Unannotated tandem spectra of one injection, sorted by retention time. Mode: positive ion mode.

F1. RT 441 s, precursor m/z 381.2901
large, 15-100% | 303.2568 321.2701 381.2896
small, 0-15% | 81.0033 95.0213 95.0571 107.0215 113.0333 135.0932 221.1736 225.1668 239.1860 247.2241 285.2471 304.2597 322.2726 363.2816 379.2683

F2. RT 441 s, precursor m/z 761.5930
large, 15-100% | 403.2753 404.2794
small, 0-15% | 377.2625 378.2601 381.2887 382.2968 405.2813

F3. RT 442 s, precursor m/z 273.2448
large, 15-100% | 81.0395 95.0560 107.0586 109.0736 121.0767 123.0907 135.0925 149.1109 163.1268 177.1445 273.2444
small, 0-15% | 93.0414 125.1092 147.0942 161.1111 164.1315 203.1617 217.1829

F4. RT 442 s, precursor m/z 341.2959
large, 15-100% | 81.0388 83.0548 95.0568 97.0725 109.0747 111.0900 123.0919 125.1062 137.1094 263.2600 281.2708
small, 0-15% | 85.0697 104.0437 124.0941 282.2815 323.2809 339.2729 341.2971

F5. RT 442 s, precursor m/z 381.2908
large, 15-100% | 113.0330 303.2574 321.2693 381.2906
small, 0-15% | 81.0028 81.0399 87.0142 95.0205 95.0571 109.0738 118.0612 221.1752 225.1693 239.1843 247.2283 285.2458 304.2605 322.2728

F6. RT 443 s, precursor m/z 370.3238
large, 15-100% | 86.0665 132.0779 370.3256
small, 0-15% | 81.0389 85.0725 87.0701 95.0573 109.0745 118.0620 133.0817 135.0938 147.0953 161.1108 239.2208 324.3147 352.3134 353.3187 368.4212

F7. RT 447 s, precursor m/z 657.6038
large, 15-100% | 265.2396 311.2842 312.2873
small, 0-15% | 97.0728 109.0745 111.0904 121.0759 135.0933 137.1087 149.1104 163.1273 177.1441 191.1609 247.2281 248.2319 266.2433 313.2903 329.2965

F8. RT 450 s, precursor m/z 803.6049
large, 15-100% | 379.2746 447.3033 448.3071
small, 0-15% | 375.2415 380.2784 381.2822 387.2769 407.3080 418.3232 443.2734 444.2772 449.3087

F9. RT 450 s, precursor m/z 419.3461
large, 15-100% | 137.0361 163.0545 177.0715 191.0890
small, 0-15% | 121.0400 138.0401 149.0736 151.0543 164.0582 178.0749 192.0919 205.1036 255.1982 273.2075 401.3351 402.3394 417.3321 419.3455

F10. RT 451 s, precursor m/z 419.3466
large, 15-100% | 137.0363 163.0552 177.0716 191.0881
small, 0-15% | 97.0722 138.0397 149.0739 151.0531 178.0751 192.0914 205.1073 255.1968 273.2079 401.3347 402.3358 403.3433 417.3298 419.3429

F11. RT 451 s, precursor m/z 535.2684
large, 15-100% | 535.2690
small, 0-15% | 405.2002 406.2067 407.2145 419.2156 420.2222 421.2315 433.1983 434.2400 435.2159 435.2479 436.2525 437.2614 447.2130 448.2151 449.2295 507.2718 509.2863

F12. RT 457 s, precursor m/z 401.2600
large, 15-100% | 401.2598
small, 0-15% | 97.0721 111.0928 137.0331 138.0406 146.0821 147.0947 157.0620 197.0619 277.1267 305.2733 383.3237 385.3148 399.1856 399.2503 399.2834 399.3110 399.3509

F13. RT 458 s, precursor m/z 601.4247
large, 15-100% | 165.0702 221.1378 520.3510 583.4154 601.4261
small, 0-15% | 133.0773 145.0784 157.0785 159.0961 203.1259 222.1426 299.1903 367.2534 440.2886 491.3481 521.3558 584.4130 599.4109

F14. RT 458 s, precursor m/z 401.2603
large, 15-100% | 401.2608
small, 0-15% | 81.0417 83.0552 93.0415 107.0602 143.1252 144.0559 161.1151 232.1458 265.2385 300.1644 305.1691 339.2014 359.2801 383.3184 399.2444 399.2819 399.3302

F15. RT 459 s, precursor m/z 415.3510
large, 15-100% | 151.0533 191.0884
small, 0-15% | 85.0714 97.0728 111.0910 123.0554 125.1073 150.0361 152.0567 153.1424 165.0702 176.0638 177.0709 192.0926 205.1046 206.1072 273.2069 415.3506

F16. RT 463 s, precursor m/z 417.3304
large, 15-100% | 151.0536 161.1109 273.2092 274.2114 417.3294
small, 0-15% | 95.0572 97.0357 107.0581 121.0785 133.0756 147.0927 162.1148 173.1106 191.0857 255.1976 256.1990 415.3217 415.3612

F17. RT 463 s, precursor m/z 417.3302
large, 15-100% | 151.0532 161.1114 255.1971 273.2091 417.3310
small, 0-15% | 107.0598 119.0618 137.0370 147.0952 159.0942 165.0677 173.1160 191.0911 256.1983 274.2109 285.2511 415.3179 415.3535

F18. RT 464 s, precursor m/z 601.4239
large, 15-100% | 165.0706 221.1376 520.3522 583.4153 601.4254
small, 0-15% | 121.0759 145.0782 157.0792 195.0974 203.1259 222.1409 299.1916 301.2067 352.2321 491.3462 584.4138 598.4540 599.4124

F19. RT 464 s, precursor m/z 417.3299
large, 15-100% | 151.0540 161.1121 191.0893 255.1944 273.2071 274.2139 417.3305
small, 0-15% | 83.0552 95.0584 121.0749 145.0773 147.0952 152.0582 159.0945 165.0691 192.0897 256.2048 277.2395

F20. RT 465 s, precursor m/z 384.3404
large, 15-100% | 93.0418 107.0581 118.0604 121.0751 135.0930 289.2782 367.3221 382.3257
small, 0-15% | 81.0377 95.0569 97.0743 123.0928 149.1095 338.3298 364.3159 366.3229 382.4253 384.3358

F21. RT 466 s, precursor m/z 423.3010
large, 15-100% | 183.0223 423.3027
small, 0-15% | 81.0383 98.9550 109.0746 121.0749 123.0903 133.0780 135.0931 154.9909 159.0946 161.1107 163.1241 193.1383 203.1609 215.1639 229.1828 245.2137

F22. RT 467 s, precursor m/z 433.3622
large, 15-100% | 151.0533 191.0884
small, 0-15% | 123.0559 152.0556 177.0713 192.0928 205.1052 415.3501 431.2491 433.3589

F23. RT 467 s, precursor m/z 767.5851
large, 15-100% | 357.2703 358.2732
small, 0-15% | 195.1197 201.1467 215.1636 247.1549 275.1895 321.2497 339.2604 359.2763 375.2848 423.3000 713.5563 714.5548 731.5620 732.5648 749.5771 750.5760

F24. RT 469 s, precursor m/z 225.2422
large, 15-100% | 85.0713 99.0899
small, 0-15% | 81.0396 86.0735 109.0732 113.1054 127.1247 141.1334 141.9210 151.0574 156.9598 168.9813 169.1745 169.9254 178.9761 194.1127 203.1208 207.0151

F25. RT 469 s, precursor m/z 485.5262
large, 15-100% | 85.0709 99.0891 113.1061 127.1232 141.1417 155.1591 225.2404
small, 0-15% | 84.9982 86.0749 128.1284 142.1496 169.1760 183.1916 226.2525 482.3702 482.4214 483.3774 483.4181

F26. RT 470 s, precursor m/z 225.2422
large, 15-100% | 85.0714 99.0911
small, 0-15% | 81.0392 114.9227 123.0610 127.1215 142.9203 159.0997 178.0310 182.9410 183.0769 185.1169 191.1603 191.9767 201.9525 202.1647 207.1559 210.0044

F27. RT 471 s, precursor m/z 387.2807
large, 15-100% | 91.0269 123.0154 195.0809 387.2817
small, 0-15% | 123.0880 151.0988 160.1146 161.1183 209.1893 255.1128 265.2324 296.3153 358.7791 367.3241 368.3281 385.1770 385.2224 385.3505

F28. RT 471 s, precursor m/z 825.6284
large, 15-100% | 397.3034 398.3071 423.3020 424.3056 789.6004
small, 0-15% | 145.0772 357.2718 358.2746 395.2857 413.3029 427.2196 753.5850 771.5943 772.5942 790.6158 808.6094 822.5258 823.5982

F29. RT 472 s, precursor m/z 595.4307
large, 15-100% | 142.9151 316.1889 595.4330
small, 0-15% | 95.0550 107.0593 201.1106 217.1009 279.2174 317.1946 345.1741 403.3617 470.2652 513.2976 557.4553 558.4575 575.4670 593.4177 593.4752

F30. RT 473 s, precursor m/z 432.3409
large, 15-100% | 120.0553 165.0701 166.0674 432.3438
small, 0-15% | 84.0620 97.0731 121.0592 123.0536 137.0745 149.0402 151.0538 167.0695 189.0687 191.0890 205.1040 267.2574 415.3420 430.3699

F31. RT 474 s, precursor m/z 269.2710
large, 15-100% | 83.0551 85.0708 97.0729 111.0908 125.1084
small, 0-15% | 84.0587 95.0564 98.0784 99.0857 112.0940 123.0909 126.1117 127.1241 139.1243 167.1093 172.1624 197.0648 239.1076

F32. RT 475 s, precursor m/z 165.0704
large, 15-100% | 137.0723 165.0703
small, 0-15% | 81.0408 109.0749 117.0437 119.0601 121.0401 122.0485 123.0484 124.0609 132.0323 138.0764 148.0654

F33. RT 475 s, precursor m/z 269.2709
large, 15-100% | 83.0547 85.0714 97.0727 111.0900 125.1082
small, 0-15% | 84.0573 98.0766 99.0886 109.0732 112.0959 123.0932 126.1093 139.1285 153.1485 155.1562 167.1664 215.1379 251.1878

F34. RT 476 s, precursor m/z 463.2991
large, 15-100% | 463.2990
small, 0-15% | 81.0390 86.0689 120.0612 135.0529 135.0937 137.1143 147.0977 183.0241 237.9424 259.9858 335.1716 339.2805 399.3323 403.2803 461.2621 461.3244 461.3994

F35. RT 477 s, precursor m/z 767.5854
large, 15-100% | 357.2707 358.2726 767.5854
small, 0-15% | 161.1102 215.1617 243.1987 261.1720 275.1870 321.2470 339.2603 359.2731 375.2828 713.5543 714.5585 731.5621 732.5684 749.5750 750.5768

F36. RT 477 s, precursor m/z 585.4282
large, 15-100% | 109.0748 119.0600 133.0769 145.0783 157.0786 159.0944 171.0966 173.1115 175.1283 185.1144 197.1144 201.1475 221.1385 299.1275 352.2313 504.3575 505.3645 585.4239

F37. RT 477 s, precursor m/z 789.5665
large, 15-100% | 415.2731 789.5671
small, 0-15% | 121.0762 173.1148 197.0659 209.0699 255.1928 397.2614 398.2653 401.1715 403.1900 403.2742 409.3222 416.2845 751.5227 768.5943 787.5131 787.5901

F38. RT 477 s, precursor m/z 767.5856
large, 15-100% | 357.2708 358.2749
small, 0-15% | 161.1117 195.1202 215.1621 221.1364 247.1551 321.2470 339.2592 359.2773 375.2823 713.5511 714.5613 731.5637 732.5681 749.5750 750.5786 767.5872

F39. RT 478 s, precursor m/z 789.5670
large, 15-100% | 415.2765 789.5676
small, 0-15% | 191.0513 345.1435 357.2721 358.2713 397.2650 398.2671 401.2530 403.2748 404.2785 405.3239 407.3071 409.3253 416.2776 786.5884 787.5242 787.5795

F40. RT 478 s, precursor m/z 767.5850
large, 15-100% | 357.2709 358.2741 767.5852
small, 0-15% | 195.1201 215.1633 221.1383 247.1547 275.1883 321.2483 339.2603 359.2778 375.2822 713.5534 714.5568 731.5636 732.5670 749.5753 750.5786

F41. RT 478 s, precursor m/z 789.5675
large, 15-100% | 415.2756 789.5674
small, 0-15% | 357.2735 358.2742 397.2642 398.2670 399.2711 401.2610 403.2769 405.3285 407.3114 409.3223 416.2793 417.2823 787.5546

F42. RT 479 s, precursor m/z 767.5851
large, 15-100% | 357.2703 358.2740
small, 0-15% | 215.1625 221.1377 247.1552 261.1718 275.1884 321.2474 339.2594 359.2768 375.2823 713.5513 714.5562 731.5643 732.5665 749.5746 750.5767 767.5848

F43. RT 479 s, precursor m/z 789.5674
large, 15-100% | 415.2757 789.5675
small, 0-15% | 358.2711 397.2644 398.2666 399.2747 403.2768 409.3227 416.2790 417.2806 787.5477

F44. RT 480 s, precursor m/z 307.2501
large, 15-100% | 305.2910 307.2498
small, 0-15% | 81.0399 83.0185 83.0559 95.0667 97.0708 114.0647 121.0781 147.0984 163.0592 180.0801 181.0837 244.0835 273.1558 287.3160 289.0941 305.1471

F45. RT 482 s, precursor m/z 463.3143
large, 15-100% | 463.3146
small, 0-15% | 93.0382 121.0739 137.0337 149.1139 150.0688 178.0460 248.7962 281.0442 329.1572 339.2889 382.2127 400.2348 442.3908 460.3749 461.2096 461.2665 461.3655

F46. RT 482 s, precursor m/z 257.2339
large, 15-100% | 229.2005 247.2134 257.2350
small, 0-15% | 81.0402 85.0698 89.0298 90.0333 93.0405 97.0732 103.0469 111.0509 117.0634 125.0743 135.0938 145.0993 191.1611 230.2055 248.2220

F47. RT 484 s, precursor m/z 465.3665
large, 15-100% | 463.2982 465.3668
small, 0-15% | 95.0582 154.9887 175.1340 183.0210 187.0160 189.1466 251.1177 261.2411 295.1452 297.9683 339.2586 339.2890 403.2733 404.2776 447.3526 463.3803

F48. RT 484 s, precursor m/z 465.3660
large, 15-100% | 463.3025 465.3674
small, 0-15% | 98.0671 107.0569 123.0192 126.0645 181.0658 183.0249 187.0160 195.0743 215.1258 219.1963 223.0433 247.1486 331.1869 339.2801 405.1980 463.2381

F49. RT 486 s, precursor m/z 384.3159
large, 15-100% | 384.3167
small, 0-15% | 95.0571 109.0749 111.0512 122.0458 123.0212 127.0853 137.0340 178.0758 180.0828 183.0471 195.0834 197.0557 255.1417 302.2657 338.3390 382.3187 382.4411

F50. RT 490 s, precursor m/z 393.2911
large, 15-100% | 149.0006 393.2917
small, 0-15% | 97.0748 113.1044 123.0925 130.0526 150.0052 165.1413 167.0131 187.1320 193.0602 267.1324 279.1398 281.1592 374.2241 391.2108 391.2701 391.3042

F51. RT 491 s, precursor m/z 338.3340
large, 15-100% | 338.3327
small, 0-15% | 97.0735 109.0746 123.0951 125.0703 128.0829 135.0939 137.1119 149.1096 163.1253 171.1200 175.1311 183.0396 184.1557 282.2669 283.2711 321.3043 322.3118

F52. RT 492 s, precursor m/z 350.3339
large, 15-100% | 348.3162 350.3325
small, 0-15% | 86.0695 97.0754 112.0482 114.0735 122.0713 123.0595 138.0692 153.0296 156.1242 181.1704 205.0677 209.1327 263.2217 280.2509 312.3155 333.1592

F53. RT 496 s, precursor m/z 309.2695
large, 15-100% | 81.0392 83.0552 95.0569 105.0436 109.0742 111.0560 119.0588 121.0785 123.0893 125.0733 137.0774 147.0934 163.1306 175.1289 245.2137 263.2208 307.1492 309.2684

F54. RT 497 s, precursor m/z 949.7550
large, 15-100% | 359.2870 360.2885
small, 0-15% | 135.0914 149.1100 151.1252 163.1263 177.1411 181.1026 191.1610 195.1191 219.1565 223.1530 237.1706 249.1701 263.1890 323.2653 341.2799 342.2779

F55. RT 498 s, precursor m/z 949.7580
large, 15-100% | 341.2764 359.2856 360.2899
small, 0-15% | 121.0759 135.0938 149.1104 163.1316 191.1612 195.1217 203.1615 205.1405 217.1748 223.1528 249.1746 263.1894 323.2630 324.2667 947.7364

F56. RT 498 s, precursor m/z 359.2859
large, 15-100% | 81.0403 107.0574 109.0730 133.0782 135.0948 149.1096 165.0319 189.1416 195.1200 209.1342 221.1384 249.1716 357.2783 359.2879
small, 0-15% | 83.0578 93.0413 121.0783 153.0702

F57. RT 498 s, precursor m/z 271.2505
large, 15-100% | 243.2169 271.2507
small, 0-15% | 81.0427 85.0731 89.0286 93.0406 98.0798 103.0462 107.0587 111.0559 117.0634 145.1016 186.2033 205.1744 215.1917 244.2143 261.2260 262.2418

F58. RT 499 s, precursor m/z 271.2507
large, 15-100% | 243.2180
small, 0-15% | 85.0725 95.0543 97.0352 99.0506 103.0513 111.0859 163.1242 169.9662 173.1346 201.1416 211.0420 223.1908 225.1502 236.1475 244.2197 244.3049 261.2317

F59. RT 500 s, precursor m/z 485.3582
large, 15-100% | 485.3550
small, 0-15% | 83.0565 84.9983 85.0728 107.0474 137.0362 140.0843 147.0941 149.1118 154.9925 200.0768 332.2346 443.1612 482.4263 483.2683 483.3393 483.3819 483.4668

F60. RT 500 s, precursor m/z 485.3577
large, 15-100% | 485.3572
small, 0-15% | 84.9985 86.0032 137.1111 181.0655 197.0629 292.7143 313.2586 326.2793 341.2370 432.3389 444.0459 470.3324 482.4153 483.2498 483.3352 483.3842 483.4652

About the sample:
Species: Homo sapiens
MS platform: maXis
Study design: Evaluation of a fecal sampling kit by LC-MS, comparing swab storage solutions of 95% versus 100% ethanol. Kit components (swabs, solutions) and solvents were run as blanks alongside human fecal swab samples.
Material: feces on swab
Treatment: storage in 95% ethanol
Study: 20200205 FecalKit LCMS Evaluation
Keywords: fecal, swabs
Accession: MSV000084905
